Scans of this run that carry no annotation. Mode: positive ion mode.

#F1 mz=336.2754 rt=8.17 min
mass	rel_int
184.0721	100
264.2664	55
278.2792	11
265.2521	11
185.0761	10
125.0015	6
97.1011	4
264.2208	3
317.2822	3
279.2850	2
303.3045	2

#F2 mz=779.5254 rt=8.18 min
mass	rel_int
652.4653	100
528.4712	81
711.5338	71
653.4692	53
712.5409	37
184.0740	35
529.4841	26
146.9794	23
413.2594	12
530.4734	11
652.3060	7
713.5507	6
654.4706	6
650.4489	5
653.3526	5
378.9037	4
712.4550	4
164.9870	4
184.0427	4
506.4977	4
310.9276	4
711.4103	4

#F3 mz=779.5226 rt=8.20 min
mass	rel_int
652.4658	100
528.4734	78
711.5417	59
653.4714	37
529.4774	35
184.0724	28
712.5417	27
146.9818	27
413.2697	17
391.2700	17
528.3699	11
654.4547	8
653.3738	7
530.4803	7
713.5536	5
506.4978	5
713.5026	4
147.9828	4
414.2666	3
711.3703	3
488.4857	3
489.4712	3

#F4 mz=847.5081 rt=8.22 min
mass	rel_int
652.4681	100
711.5386	78
528.4752	76
184.0711	59
529.4590	38
653.4740	38
712.5424	37
711.4568	25
146.9832	21
653.4119	18
713.5589	13
435.3395	10
530.4734	10
226.9485	9
662.4937	7
654.4445	7
174.9595	7
785.4724	7
787.4202	7
391.2838	6
477.3061	6
845.5826	5

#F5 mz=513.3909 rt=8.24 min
mass	rel_int
513.3879	100
256.2642	12
511.3574	10
283.2289	8
257.2580	7
283.2683	6
274.2461	5
184.8859	4

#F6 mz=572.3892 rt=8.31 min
mass	rel_int
572.3903	100
266.1382	35
460.2733	34
248.1273	24
202.1208	21
512.3511	17
400.2481	15
220.1276	14
288.1178	10
491.2982	8
461.2595	8
491.3276	7
202.0924	7
401.2375	7
473.3045	7
348.1443	6
175.1125	6
569.5717	6
221.1137	6
230.1208	6
184.0750	6
312.2989	6

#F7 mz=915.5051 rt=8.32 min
mass	rel_int
711.5355	100
652.4612	47
528.4713	34
712.5425	34
259.1685	24
529.4730	22
200.9474	17
653.4693	16
713.5429	14
184.0708	13
226.9528	13
146.9826	12
652.3555	12
653.4069	8
654.4838	7
206.0486	6
711.3994	5
779.5488	5
325.2512	5
650.7708	5
712.3962	5
709.5164	5

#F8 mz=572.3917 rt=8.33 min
mass	rel_int
572.3884	100
248.1301	41
202.1195	39
266.1365	36
460.2711	30
512.3630	27
491.3229	20
400.2283	18
401.2505	16
267.1454	15
248.0862	14
317.1630	13
220.1269	12
513.3655	12
184.8883	10
289.1213	10
285.2830	9
312.2977	9
249.1258	8
122.0480	8
230.1182	8
288.1185	7

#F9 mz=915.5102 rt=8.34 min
mass	rel_int
711.5413	100
652.4642	76
528.4792	42
712.5442	40
259.1718	35
653.4734	25
529.4804	20
226.9484	16
200.9517	15
654.4617	13
146.9856	12
653.4225	11
260.1779	11
378.9120	11
528.3982	10
336.9271	9
491.3247	9
368.8901	8
652.3684	8
582.8381	8
514.8618	8
310.9254	8

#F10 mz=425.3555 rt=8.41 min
mass	rel_int
425.3590	100
184.8811	3
137.0917	3
197.0414	2
167.0696	2

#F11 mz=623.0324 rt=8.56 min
mass	rel_int
623.0333	100
540.0107	93
558.0174	34
477.9915	29
475.9951	28
413.9807	23
413.9477	18
393.9561	18
455.9847	16
415.9662	15
125.9900	14
331.9572	14
541.0064	13
287.9447	12
476.9940	11
478.9766	11
455.9458	11
247.9294	10
274.9370	10
351.9622	10
216.9174	9
415.9141	9

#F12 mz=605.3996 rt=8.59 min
mass	rel_int
605.4028	100
225.0745	71
545.3780	28
207.0635	26
493.2778	21
200.9505	20
433.2555	15
226.0795	13
179.0693	13
494.2841	10
546.3669	8
189.0515	8
197.0794	8
161.0570	6
434.2537	6
309.7845	5
321.1376	5
545.3168	4
133.0612	4
321.1216	4
381.1397	4
545.2531	3

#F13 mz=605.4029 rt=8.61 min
mass	rel_int
605.4014	100
225.0754	84
545.3812	25
179.0687	24
493.2737	23
189.0536	16
433.2550	15
225.0354	14
200.9500	14
207.0667	12
603.4490	12
226.0778	10
602.4409	9
546.3784	9
434.2648	7
161.0544	7
299.1516	6
494.2847	6
545.3115	6
197.0802	6
207.0403	5
281.1384	5

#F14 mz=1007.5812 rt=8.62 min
mass	rel_int
939.5930	100
940.6016	55
941.6088	18
226.9520	11
940.4639	5
530.8598	4
939.4349	4
939.3589	3
942.5839	3
689.4882	3
519.2474	2
725.5585	2
184.0611	2
404.9345	2
938.5786	2
362.9331	2
713.5638	2
496.9265	2
942.4576	2

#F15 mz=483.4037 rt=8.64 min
mass	rel_int
483.4000	100
415.2711	5
228.2262	5

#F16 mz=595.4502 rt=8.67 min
mass	rel_int
595.4534	100
312.3254	23
593.2669	18
200.9533	13
226.9496	11
311.2971	11
313.1973	11
340.3529	10
283.2550	8
341.3501	6
135.0011	6
593.4422	6
252.8685	6
330.3346	5
312.2679	5
248.8849	4
314.1953	4
593.1839	4
149.0083	4
593.3847	4
337.2368	4
135.1813	4

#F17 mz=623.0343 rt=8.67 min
mass	rel_int
623.0356	100
540.0081	83
558.0179	50
477.9896	38
393.9714	26
475.9989	22
226.9492	21
455.9886	20
331.9519	16
539.9388	14
352.9368	12
413.9766	12
541.0044	12
204.9764	11
411.9806	10
290.9224	10
395.9676	10
216.9134	10
287.9517	10
391.9756	10
351.9445	9
292.9195	9

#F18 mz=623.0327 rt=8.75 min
mass	rel_int
540.0036	100
623.0327	69
477.9946	26
475.9949	23
558.0236	23
455.9846	19
289.9403	19
413.9789	17
393.9666	14
415.9769	13
393.9455	11
351.9562	11
331.9574	10
226.9450	10
353.9565	9
477.9237	9
287.9510	8
290.9282	8
216.9283	8
541.0079	7
158.9654	6
478.9944	6

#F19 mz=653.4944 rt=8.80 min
mass	rel_int
653.4969	100
200.9553	10
252.8665	9
226.9552	8
371.2416	7
242.9424	7
174.9507	6
135.0027	5
158.9689	5
372.2406	4
593.2477	4
242.9164	4
383.2036	3
323.1425	3
132.9626	3
280.0038	3

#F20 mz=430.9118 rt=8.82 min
mass	rel_int
165.0919	100
191.1058	28
158.9631	27
177.0915	25
163.1111	21
205.1194	19
175.1101	15
137.0964	13
166.0934	13
149.0961	12
226.9486	10
201.1265	9
429.3459	8
177.1298	7
429.3777	7
219.1351	7
107.0831	6
233.1516	6
119.0802	5
164.1215	5
173.0954	4
95.0839	4

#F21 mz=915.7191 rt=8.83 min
mass	rel_int
469.3578	100
469.3421	98
470.3502	31
471.3466	7
471.3773	4
158.9660	3
652.4836	3
510.3658	2
485.3643	2

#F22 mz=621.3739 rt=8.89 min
mass	rel_int
540.0052	100
477.9907	64
313.1764	51
475.9796	35
557.9980	34
455.9841	30
331.9623	23
393.9630	22
413.9768	18
553.3916	17
415.9652	16
314.1813	14
289.9392	14
158.9521	12
268.9845	12
269.9319	12
413.9346	12
351.9639	12
309.9437	11
373.9747	11
245.9393	10
184.8847	10

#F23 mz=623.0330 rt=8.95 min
mass	rel_int
623.0281	100
540.0066	78
558.0163	29
477.9935	27
226.9469	26
393.9759	21
158.9649	21
331.9487	19
415.9741	16
216.9206	16
455.9942	15
553.3879	12
289.9476	12
413.9693	12
475.9871	11
332.9496	11
477.9500	11
540.9922	10
314.1854	9
329.9574	9
313.1577	9
478.9774	9

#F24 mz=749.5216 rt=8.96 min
mass	rel_int
573.4849	100
574.4851	48
749.5239	28
411.3217	15
184.0732	12
184.0602	12
200.9527	9
226.9506	8
575.4868	8
412.3097	6
688.5029	6
158.9614	6
216.9228	6
607.4747	6
547.2849	5
573.3329	5
342.8551	4
270.9778	4
313.1881	4
689.5117	4
747.5370	4
378.9131	4

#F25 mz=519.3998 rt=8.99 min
mass	rel_int
519.3975	100
237.1415	15
477.3494	3
517.3554	3
238.1496	3
517.4437	3
179.1022	3
200.9470	2
184.8865	2
111.0715	2
478.3485	1
226.9529	1
149.0212	1
158.9470	1
517.3007	1

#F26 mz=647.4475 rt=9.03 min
mass	rel_int
647.4508	100
535.3282	26
536.3260	17
200.9494	14
213.0744	9
216.9168	7
537.3410	7
174.9481	6
423.1861	6
423.1641	6
281.0921	6
310.9274	6
424.1237	5
226.9410	5
310.8383	5
258.9923	5
195.0257	4
209.0791	4
249.9126	4
278.2626	4
645.4783	4

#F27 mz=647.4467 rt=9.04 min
mass	rel_int
647.4481	100
535.3251	36
477.3228	13
537.3309	11
216.9136	9
200.9483	9
535.2440	8
536.3403	8
185.0831	8
423.1974	8
375.3016	7
213.0835	7
158.9535	7
174.9523	6
589.4418	6
645.5002	6
591.3925	6
423.1615	5
140.0369	5
134.9994	5
244.9728	5

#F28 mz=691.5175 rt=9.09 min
mass	rel_int
184.0729	100
691.5102	33
226.9502	25
185.0771	7
200.9501	6
216.9198	6
158.9633	4
411.2737	3
218.9226	3
125.0037	2

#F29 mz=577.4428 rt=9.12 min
mass	rel_int
577.4396	100
295.1857	24
164.9192	9
296.1892	4
535.3906	2
237.1312	2
142.9372	2
226.9529	2
536.3881	2
296.1604	2
216.9151	1
238.1405	1
575.4319	1
176.9998	1
218.9165	1
201.9507	1
149.1304	1
134.9987	1
253.1351	1
575.3665	1
119.0804	1
176.0684	1

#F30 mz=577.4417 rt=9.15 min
mass	rel_int
164.9191	100
577.4460	70
142.9366	18
295.1872	13
164.8832	6
166.9122	3
237.1200	3
575.4729	3
135.0024	3
296.1724	2
158.9669	2
226.9537	2

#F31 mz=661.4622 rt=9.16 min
mass	rel_int
661.4647	100
225.0736	50
549.3390	15
601.4352	14
489.3174	13
658.4991	8
377.1864	7
207.0617	6
550.3476	5
243.0891	5
603.4395	4
602.4403	4
197.0746	4
179.0654	4
226.0760	3
161.0549	3
659.5092	3
490.3135	3
189.0541	3
437.2093	3
200.9467	3
225.0291	2

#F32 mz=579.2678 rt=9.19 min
mass	rel_int
164.9194	100
577.4421	38
142.9371	20
295.1901	9
577.2668	5
577.3207	5
165.9166	4
166.9158	4
576.4556	3
164.8772	3
142.8910	2

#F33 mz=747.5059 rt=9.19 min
mass	rel_int
251.0878	100
747.5041	83
744.5383	40
269.0964	37
745.5314	33
164.9247	26
233.0815	24
205.0806	21
252.0977	18
687.4904	15
575.3688	14
200.9537	11
205.0549	10
745.4512	9
632.3892	9
688.4880	8
308.1532	8
632.4385	8
223.0787	8
635.3611	8
688.4521	7
463.2409	7

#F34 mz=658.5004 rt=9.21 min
mass	rel_int
658.4998	100
225.0731	82
549.3439	23
601.4367	21
546.3774	20
207.0662	19
179.0712	18
489.3188	13
656.4860	8
547.3698	8
377.1865	8
437.2021	7
226.0812	6
161.0594	6
243.0819	6
434.2398	6
602.4590	5
197.0833	5
544.3517	5
550.3469	4
197.0565	4
208.0700	4

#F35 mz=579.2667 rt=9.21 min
mass	rel_int
164.9185	100
577.4374	51
142.9381	37
577.3640	11
166.9197	8
295.1823	6
577.3094	5
535.3712	5
144.9282	5
577.2773	4
95.0920	4
175.1540	4
579.2647	4
576.3938	4
160.9454	3
505.3434	3
253.1361	3
179.0530	3

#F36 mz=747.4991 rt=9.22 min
mass	rel_int
747.4995	100
251.0842	60
745.5562	51
744.5360	47
269.0963	44
184.0699	44
226.9502	29
205.0825	26
233.0798	24
251.0469	21
111.1127	20
253.0862	19
687.4596	19
688.5119	18
189.1296	18
744.4714	18
164.9191	18
252.0865	18
469.3163	18
279.2668	17
185.0764	14
469.2595	13

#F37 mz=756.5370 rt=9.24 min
mass	rel_int
756.5396	100
320.1474	31
696.4993	15
644.3925	12
584.3529	11
274.1461	8
216.9287	7
246.1430	7
292.1425	6
318.1646	5
226.9602	5
753.5193	5
173.0522	5
310.0287	4
378.9329	4
228.1348	4
302.1221	4
226.9425	4
645.4069	4
553.1149	4
321.1565	4
585.3704	4

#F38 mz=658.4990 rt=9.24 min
mass	rel_int
225.0748	100
658.5009	47
549.3350	26
656.4909	21
601.4414	20
437.2046	17
434.2620	17
489.3002	15
546.3844	15
601.3967	13
179.0694	12
161.0592	11
243.0782	11
133.0595	10
489.3319	9
197.0851	9
549.2799	8
377.1615	7
593.2797	7
226.0753	7
325.0899	7
544.3608	7

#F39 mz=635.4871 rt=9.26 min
mass	rel_int
635.4821	100
226.9515	26
353.2294	18
158.9637	15
164.9203	5
295.1858	4
633.4612	3
354.2290	2
633.5048	2
575.4249	2
311.1787	2
224.8791	1
369.3392	1
142.9382	1
222.8833	1
354.2625	1
632.4781	1
311.2628	1
362.9084	1
363.0155	1
216.9834	1

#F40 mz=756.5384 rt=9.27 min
mass	rel_int
756.5361	100
320.1438	22
696.5104	16
644.4223	10
216.9209	9
302.1227	8
697.5370	8
584.3889	7
226.9459	7
472.2711	7
256.1246	7
585.3974	6
274.1403	5
321.1461	5
274.0847	5
270.9785	5
697.4722	4
164.9160	4
645.3896	4
586.3952	3
246.1527	3
292.1500	3

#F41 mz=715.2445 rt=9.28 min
mass	rel_int
164.9177	100
232.9057	69
226.9465	31
142.9367	14
300.8860	14
233.9014	11
497.2725	10
232.8695	9
310.9225	8
242.9425	8
233.9223	8
200.9506	8
713.5536	7
174.9476	7
234.8956	7
498.2888	7
400.8534	7
712.5367	6
497.2349	6
139.1275	6
528.4798	6
529.4787	6

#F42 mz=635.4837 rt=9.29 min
mass	rel_int
635.4862	100
226.9528	59
158.9644	29
353.2247	21
164.9203	13
362.9295	6
222.8824	6
294.9482	4
295.1856	3
226.8774	3
200.9379	3
275.1832	3
336.9350	3
139.0332	3
163.0634	3
296.9688	2
251.1348	2
593.4064	2
593.4441	2
311.2596	2
434.7743	2
222.9867	2

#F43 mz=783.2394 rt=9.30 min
mass	rel_int
232.9065	100
164.9193	56
226.9526	30
300.8892	12
158.9607	12
378.9129	10
142.9404	10
200.9536	8
781.5093	8
234.9022	8
511.2849	8
446.9054	7
542.4996	7
648.2675	6
575.4165	6
146.9819	6
248.8784	6
275.9184	6
166.9067	5
645.4897	5
654.4789	5
191.1783	5

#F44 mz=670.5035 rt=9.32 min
mass	rel_int
670.4996	100
558.3701	30
446.2523	14
559.3799	11
158.9606	10
226.9488	10
447.2537	7
629.3723	6
560.3671	5
200.9482	4
559.3351	4
334.1012	4
227.9587	3
184.8858	3
558.2682	3
667.5256	3
190.9247	3
216.9207	3
298.7657	3
668.5863	3
329.2349	2
667.3948	2

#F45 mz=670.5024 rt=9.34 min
mass	rel_int
670.5024	100
558.3685	37
559.3802	18
446.2436	16
200.9522	10
428.2395	8
158.9590	5
667.5232	5
216.9210	5
558.2905	5
226.9486	5
447.2393	5
311.2953	4
334.1277	4
668.5662	4
328.8687	4
629.3629	3
400.2252	3
235.0980	3
448.2640	3
623.0298	3
316.1060	3

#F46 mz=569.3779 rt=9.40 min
mass	rel_int
226.9481	100
158.9615	80
164.9215	17
569.3796	16
252.8760	11
184.8824	8
457.2522	6
311.3020	6
362.9345	6
284.2943	6
491.3219	6
458.2475	6
200.9473	5
158.9177	5
135.0015	5
283.1873	5
345.1188	4
107.9502	4
149.1296	4

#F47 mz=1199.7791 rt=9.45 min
mass	rel_int
1199.7753	100
1197.7583	12
226.9536	5
1197.6211	2
556.8715	1
588.6826	1
828.5342	1
294.9265	1
488.8792	1
725.5515	1
1196.7622	1
296.8557	1
558.8486	1
489.8928	1

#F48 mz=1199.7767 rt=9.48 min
mass	rel_int
1199.7737	100
1197.7207	2
219.1776	1
898.4432	1
899.3767	1
219.1638	1
1197.6011	1
516.9221	1

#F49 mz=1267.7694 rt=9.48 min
mass	rel_int
1199.7795	100
1200.7776	78
1201.7734	35
1202.8125	11
1202.7725	10
1200.4398	5
1200.5068	5
1201.6039	5
725.5189	4
1199.5045	4
1198.7302	3

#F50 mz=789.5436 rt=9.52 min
mass	rel_int
789.5483	100
297.0937	36
615.5278	22
226.9546	21
279.0834	20
184.0716	19
200.9529	14
786.5739	13
729.5228	10
617.3929	10
616.5254	9
235.0969	8
730.5295	8
677.4204	8
505.2660	8
217.0810	7
298.1028	7
219.1856	7
158.9608	5
787.6059	5
236.0796	5
261.0810	5

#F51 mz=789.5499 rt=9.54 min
mass	rel_int
789.5551	100
158.9602	26
279.0845	25
297.0942	25
226.9466	16
729.5189	13
216.9162	12
184.0676	11
615.5193	11
677.4214	10
298.0996	10
244.9796	10
200.9521	9
617.4043	9
786.5689	8
786.6134	8
617.3629	7
235.1043	7
251.0845	7
618.3953	6
189.0892	6
616.5448	6

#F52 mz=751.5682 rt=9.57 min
mass	rel_int
751.5654	100
226.9496	7
200.9466	5
216.9179	5
469.3140	4
218.9152	3
158.9614	3
270.9768	2
711.3965	2
709.3845	2
709.5366	2
274.8808	2
310.9218	2
336.9230	2
217.9169	2
227.9520	1
184.0613	1
390.2707	1
324.8929	1
108.0856	1
181.0763	1
712.3881	1

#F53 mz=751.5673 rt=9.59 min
mass	rel_int
751.5707	100
216.9208	13
226.9483	13
200.9522	8
158.9610	7
469.3073	6
218.9135	4
709.3922	3
134.9966	3
412.9121	2
270.9702	2
710.3701	2
336.9248	2
749.5618	2
352.9049	2
470.3112	2
709.3282	2
410.8264	2
136.0146	2
359.2564	2
139.1226	2
175.0428	2

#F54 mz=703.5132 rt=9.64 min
mass	rel_int
226.9498	100
703.5109	89
184.0713	32
591.3876	18
158.9634	15
294.9395	10
592.3947	8
362.9222	6
200.9524	5
216.9224	5
479.2578	5
227.9505	4
593.3813	4
190.1177	3
270.9870	3
245.1113	3
286.1346	3
184.0350	3
430.9023	2
322.1404	2
463.3001	2
480.2410	2

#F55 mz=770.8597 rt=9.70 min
mass	rel_int
226.9512	100
158.9654	15
362.9207	13
294.9402	10
430.9083	6
200.9496	6
227.9429	4
226.8630	3
336.9247	3
216.9144	3
703.5157	3
218.9190	3
164.0177	3
498.9149	3
226.8902	3
727.4794	2
703.4663	2
704.4554	2
270.9752	2
364.8904	2
399.2311	2

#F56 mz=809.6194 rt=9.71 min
mass	rel_int
809.6109	100
226.9497	20
200.9520	19
336.9252	6
184.0664	5
218.9200	3
362.9259	3
268.9390	3
352.8958	3
270.9802	2
135.0065	2
158.9570	2
286.9841	2
460.2325	2
404.9330	2
698.7783	2
768.5678	2
156.9908	2
314.9394	2
326.8978	2
345.0942	2
629.5757	2

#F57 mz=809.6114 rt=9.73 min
mass	rel_int
809.6131	100
200.9528	16
336.9271	9
226.9536	8
270.9805	5
404.9166	4
216.9191	4
527.3584	4
336.8823	3
158.9578	3
184.0749	2
244.9736	2
226.9161	2
472.9062	2
227.9540	2
352.8988	2
234.0668	2
270.9369	2
430.9247	2
807.5920	2
264.7957	1
374.9089	1

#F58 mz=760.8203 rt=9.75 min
mass	rel_int
226.9486	100
216.9174	21
218.9192	20
158.9610	16
420.8847	16
200.9505	14
352.8937	13
184.0630	12
362.9267	9
389.2648	6
354.8926	6
352.9437	5
352.8469	5
421.8926	5
404.9017	4
134.0179	4
430.9183	4
315.9021	3
134.9991	3
420.8294	3
757.5771	3
312.9205	3

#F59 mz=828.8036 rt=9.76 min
mass	rel_int
226.9513	100
352.8977	29
216.9214	27
158.9631	17
218.9168	17
362.9215	15
294.9346	12
184.0709	11
420.8880	11
270.9751	10
336.9171	10
200.9490	10
643.4753	10
422.8862	9
354.8940	8
135.0022	8
146.9797	7
437.1822	6
488.8685	6
244.9722	6
826.4643	6
430.9150	5

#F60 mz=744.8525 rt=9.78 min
mass	rel_int
200.9514	100
226.9494	26
336.9225	22
270.9784	13
135.0033	11
404.9106	11
216.9214	9
362.9033	6
226.9119	4
158.9556	4
267.1250	4
354.8861	4
387.2941	4
540.8923	3
408.9253	3
460.1610	3
472.1153	3
430.9042	3
202.9841	3
258.9117	3
683.3685	3
137.0977	3

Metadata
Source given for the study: animalia
Acquired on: maXis
Preparation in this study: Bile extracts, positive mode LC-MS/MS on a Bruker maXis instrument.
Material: bile
Method: positive mode LC-MS/MS, maXis
Dataset: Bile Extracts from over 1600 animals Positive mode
